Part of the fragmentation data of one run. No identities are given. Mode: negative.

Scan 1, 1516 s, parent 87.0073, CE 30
mz,intensity
58.7545,30
74.6214,31
87.0075,100

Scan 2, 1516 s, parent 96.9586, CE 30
mz,intensity
78.9574,40
79.9558,5
96.9584,100

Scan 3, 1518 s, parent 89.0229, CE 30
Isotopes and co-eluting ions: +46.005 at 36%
mz,intensity
53.2531,7
59.0125,9
69.8933,7
72.5764,9
77.7152,6
78.3875,6
89.0233,100

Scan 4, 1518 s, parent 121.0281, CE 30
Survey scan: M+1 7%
mz,intensity
93.0568,4
99.8997,4
108.0718,4
121.0280,100

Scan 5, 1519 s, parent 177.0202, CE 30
mz,intensity
78.9574,4
92.9938,3
100.0077,12
101.0036,100
102.0075,2
112.9997,2
131.0153,9
132.0338,2
133.0294,17
141.8669,10
146.0257,31
175.0038,18
177.0193,10

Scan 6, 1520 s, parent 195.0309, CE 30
mz,intensity
61.0087,3
75.0074,2
89.0035,7
92.9278,7
116.9982,3
130.9910,8
160.8404,100
193.0154,2

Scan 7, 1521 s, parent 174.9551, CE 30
mz,intensity
72.9918,16
75.0074,7
100.0070,22
101.0037,41
117.0354,4
118.9648,8
130.9427,22
132.0338,3
145.0285,18
146.0259,28
146.9593,100

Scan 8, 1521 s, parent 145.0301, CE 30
mz,intensity
81.0124,7
87.0244,24
101.0036,16
145.0302,100

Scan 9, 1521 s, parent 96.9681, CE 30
mz,intensity
72.9296,3
78.9574,100
79.9556,10

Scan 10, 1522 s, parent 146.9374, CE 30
mz,intensity
58.4184,27
70.0349,28
72.9296,30
102.9472,100
107.6892,24
116.3443,24
135.6957,23

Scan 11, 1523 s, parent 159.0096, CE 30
mz,intensity
100.0070,5
101.0037,17
101.8953,1
102.9879,1
115.0190,1
116.0023,1
130.9827,5
139.8159,1
159.0103,100

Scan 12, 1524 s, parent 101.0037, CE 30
mz,intensity
84.8018,6
84.9115,7
88.5266,7
94.7274,7
101.0036,100

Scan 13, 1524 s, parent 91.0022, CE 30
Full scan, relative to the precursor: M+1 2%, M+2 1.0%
mz,intensity
50.6698,79
54.8506,81
60.1974,83
72.9916,100

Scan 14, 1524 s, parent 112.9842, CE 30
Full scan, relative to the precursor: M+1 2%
mz,intensity
68.9942,100
71.8483,2
112.9846,5

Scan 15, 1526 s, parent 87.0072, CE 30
mz,intensity
54.8117,22
87.0075,100

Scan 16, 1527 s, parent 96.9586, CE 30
mz,intensity
78.9574,41
79.9555,4
96.9584,100

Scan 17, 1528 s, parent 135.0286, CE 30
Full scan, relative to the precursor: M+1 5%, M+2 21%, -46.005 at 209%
mz,intensity
56.9109,58
75.0074,100
87.0075,55
135.0280,99

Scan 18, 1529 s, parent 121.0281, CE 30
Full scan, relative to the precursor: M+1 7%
mz,intensity
55.3327,4
72.5793,4
86.1919,4
99.1201,3
121.0281,100

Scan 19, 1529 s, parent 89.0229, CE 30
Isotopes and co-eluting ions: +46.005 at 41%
mz,intensity
59.0120,8
60.9920,12
69.0906,5
72.9916,8
76.9092,5
89.0233,100

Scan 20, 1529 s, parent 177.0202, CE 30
mz,intensity
78.9581,3
90.9321,3
92.9939,3
100.0077,12
101.0035,100
113.0008,3
118.8983,2
131.0149,6
132.0338,2
133.0308,18
134.0261,3
141.8674,10
146.0257,30
174.0091,2
175.0037,19
177.0193,10

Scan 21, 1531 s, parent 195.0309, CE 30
mz,intensity
61.0087,3
75.0074,2
88.0075,2
89.0034,8
92.9278,9
116.9994,2
130.9911,7
146.0259,2
160.8403,100
193.0154,2

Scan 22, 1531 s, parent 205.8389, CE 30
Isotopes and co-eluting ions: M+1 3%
mz,intensity
64.0480,3
67.0319,3
72.9916,9
75.0074,8
85.9284,4
101.0036,7
102.9998,4
103.9190,5
117.0354,7
125.8719,77
130.0167,5
131.0137,13
157.8622,100
159.0084,9
160.8401,33
161.8492,41
162.9820,11
176.0362,7
176.9703,9
181.1494,3
202.9271,7
205.8398,7

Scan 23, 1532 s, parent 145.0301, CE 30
mz,intensity
61.0340,6
79.9170,6
87.0244,13
87.9238,6
101.0036,16
136.9305,6
145.0299,100

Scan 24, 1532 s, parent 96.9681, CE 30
mz,intensity
78.9574,100
79.9557,7

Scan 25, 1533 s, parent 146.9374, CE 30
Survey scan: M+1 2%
mz,intensity
51.9033,29
63.9256,28
72.9284,31
87.9238,37
102.9472,100
125.9952,35

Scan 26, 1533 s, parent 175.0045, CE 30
mz,intensity
72.9918,14
75.0074,7
100.0068,22
101.0036,41
103.9190,4
117.0354,3
118.9649,8
130.0181,2
130.9427,23
132.0338,3
145.0285,18
146.0259,35
146.9594,100

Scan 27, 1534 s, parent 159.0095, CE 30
mz,intensity
56.8967,1
71.9408,2
97.0644,1
99.8997,1
100.0079,6
101.0036,18
114.9875,2
116.0023,1
130.9830,4
159.0103,100

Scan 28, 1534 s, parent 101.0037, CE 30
mz,intensity
57.6901,8
64.4417,8
72.5043,8
73.9413,7
101.0036,100

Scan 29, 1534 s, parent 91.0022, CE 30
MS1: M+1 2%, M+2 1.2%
mz,intensity
54.3741,97
61.9941,93
66.2563,100
79.6278,83
85.4042,93

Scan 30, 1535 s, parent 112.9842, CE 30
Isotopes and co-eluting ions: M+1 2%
mz,intensity
68.9943,100
112.9849,5

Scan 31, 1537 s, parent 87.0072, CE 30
mz,intensity
57.8217,19
72.6562,25
77.9170,19
87.0075,100

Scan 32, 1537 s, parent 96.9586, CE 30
mz,intensity
78.9574,36
79.9557,4
96.9584,100

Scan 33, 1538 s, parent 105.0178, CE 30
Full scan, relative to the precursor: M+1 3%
mz,intensity
59.0127,21
72.9917,65
75.0075,14
87.9238,4
105.0179,100

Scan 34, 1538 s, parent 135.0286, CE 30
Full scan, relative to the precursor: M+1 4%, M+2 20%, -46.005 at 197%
mz,intensity
75.0074,100
135.0295,92

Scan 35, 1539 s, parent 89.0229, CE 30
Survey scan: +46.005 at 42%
mz,intensity
59.0125,10
60.9915,9
71.9900,6
72.9916,7
89.0232,100

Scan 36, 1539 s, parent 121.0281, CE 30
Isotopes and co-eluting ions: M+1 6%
mz,intensity
56.1478,4
63.2991,3
72.9272,5
106.1488,4
118.3897,4
121.0281,100

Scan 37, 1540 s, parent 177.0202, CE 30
mz,intensity
78.9574,3
92.9938,2
100.0076,13
101.0035,100
115.9194,2
118.8983,2
131.0152,6
133.0309,19
134.0261,2
141.8671,10
146.0257,36
175.0037,17
177.0193,10

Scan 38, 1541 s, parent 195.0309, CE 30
mz,intensity
61.0087,4
75.0074,2
89.0034,5
92.9275,7
116.9994,3
130.9908,7
158.8469,2
160.8403,100
193.0154,3

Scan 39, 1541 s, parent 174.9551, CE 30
mz,intensity
72.9917,14
75.0075,9
100.0068,16
101.0036,41
103.9190,2
117.0354,4
118.9650,9
130.0181,3
130.9428,23
145.0287,16
146.0260,22
146.9594,100

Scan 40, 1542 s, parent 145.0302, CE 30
mz,intensity
72.9278,6
87.0244,20
101.0036,29
145.0300,100

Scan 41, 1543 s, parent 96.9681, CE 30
mz,intensity
78.9574,100
79.9557,12

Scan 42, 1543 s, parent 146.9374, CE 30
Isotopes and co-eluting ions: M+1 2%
mz,intensity
71.6379,51
87.9238,33
102.9472,100
105.9830,29
131.4243,26

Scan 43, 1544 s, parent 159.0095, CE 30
mz,intensity
100.0071,6
101.0036,17
114.9875,1
130.9825,4
141.8673,2
142.9473,1
159.0103,100

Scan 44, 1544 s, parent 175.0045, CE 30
mz,intensity
72.9917,13
75.0075,8
100.0078,24
101.0037,41
103.9190,3
117.0354,4
118.9649,9
130.9427,24
145.0285,18
146.0259,38
146.9594,100

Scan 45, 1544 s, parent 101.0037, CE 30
mz,intensity
59.2479,6
69.6060,7
72.1671,10
89.6118,7
93.6721,7
98.1547,6
101.0036,100

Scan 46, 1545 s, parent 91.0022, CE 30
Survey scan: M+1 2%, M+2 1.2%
mz,intensity
63.6815,69
67.3265,72
72.9916,100

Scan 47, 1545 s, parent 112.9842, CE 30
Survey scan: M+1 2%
mz,intensity
68.9944,100
112.9841,6

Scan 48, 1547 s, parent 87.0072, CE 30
mz,intensity
64.6724,21
72.6562,26
87.0075,100

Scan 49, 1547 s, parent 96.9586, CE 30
mz,intensity
78.9574,44
79.9557,3
96.9584,100

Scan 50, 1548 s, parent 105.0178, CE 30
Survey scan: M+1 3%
mz,intensity
59.0126,12
72.0515,3
72.9917,52
75.0075,12
105.0179,100

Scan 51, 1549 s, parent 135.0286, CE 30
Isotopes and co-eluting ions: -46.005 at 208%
mz,intensity
75.0074,54
135.0280,100

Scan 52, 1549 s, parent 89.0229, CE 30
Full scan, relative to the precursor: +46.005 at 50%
mz,intensity
60.9920,13
72.5729,7
89.0231,100

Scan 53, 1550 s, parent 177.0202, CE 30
mz,intensity
78.9574,4
90.9321,3
92.9947,2
100.0077,16
101.0035,100
113.0008,3
118.8983,2
131.0147,7
132.0338,2
133.0294,17
134.0246,3
141.8671,11
146.0258,38
174.0091,2
175.0036,20
177.0190,8

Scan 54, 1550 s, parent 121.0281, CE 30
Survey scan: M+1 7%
mz,intensity
57.4965,4
59.7669,4
69.4553,4
72.9278,4
101.0383,4
121.0280,100

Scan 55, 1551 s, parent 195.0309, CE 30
mz,intensity
61.0087,3
70.9561,4
75.0068,2
89.0037,6
92.9276,9
116.9982,3
130.9912,6
158.8450,3
160.8403,100
165.8919,2
193.0154,3
195.0327,3

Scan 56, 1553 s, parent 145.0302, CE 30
mz,intensity
72.9278,7
81.9612,6
87.0244,28
99.1286,8
101.0036,24
145.0302,100

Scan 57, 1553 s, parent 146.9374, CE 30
mz,intensity
50.3179,34
53.6896,47
64.4225,38
72.2963,60
77.6061,33
84.4422,33
87.9238,38
93.7417,39
102.9472,100
131.2188,39
138.9279,39
144.2530,38

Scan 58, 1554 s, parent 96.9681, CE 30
mz,intensity
78.9574,100
79.9557,9

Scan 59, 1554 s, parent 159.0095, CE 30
mz,intensity
57.0329,1
60.9085,1
75.0031,1
97.0644,1
100.0077,4
101.0037,16
102.9869,1
115.0190,1
130.9822,5
159.0103,100

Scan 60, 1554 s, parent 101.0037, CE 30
mz,intensity
70.9505,7
71.2718,7
72.1653,10
83.2120,7
86.8200,7
93.7125,9
97.8354,7
97.9972,10
101.0034,100

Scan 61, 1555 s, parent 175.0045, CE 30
mz,intensity
72.9916,15
75.0073,9
100.0078,21
101.0037,42
103.9190,3
117.0354,3
118.9646,9
130.9428,28
145.0285,17
146.0260,39
146.9594,100

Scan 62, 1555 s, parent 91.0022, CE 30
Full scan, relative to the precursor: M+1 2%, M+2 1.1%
mz,intensity
55.5705,75
72.4996,87
72.9916,100

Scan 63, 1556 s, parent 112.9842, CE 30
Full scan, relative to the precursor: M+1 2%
mz,intensity
68.9943,100
112.9837,4

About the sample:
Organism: Homo sapiens
Instrument: Agilent 6545 QTOF
Preparation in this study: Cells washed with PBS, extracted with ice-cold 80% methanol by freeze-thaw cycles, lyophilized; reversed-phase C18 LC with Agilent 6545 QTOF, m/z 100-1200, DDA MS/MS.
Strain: MDA-MB-231
Genotype: control (empty vector)
Material: breast cancer cells
Extract: 80% methanol
Sample: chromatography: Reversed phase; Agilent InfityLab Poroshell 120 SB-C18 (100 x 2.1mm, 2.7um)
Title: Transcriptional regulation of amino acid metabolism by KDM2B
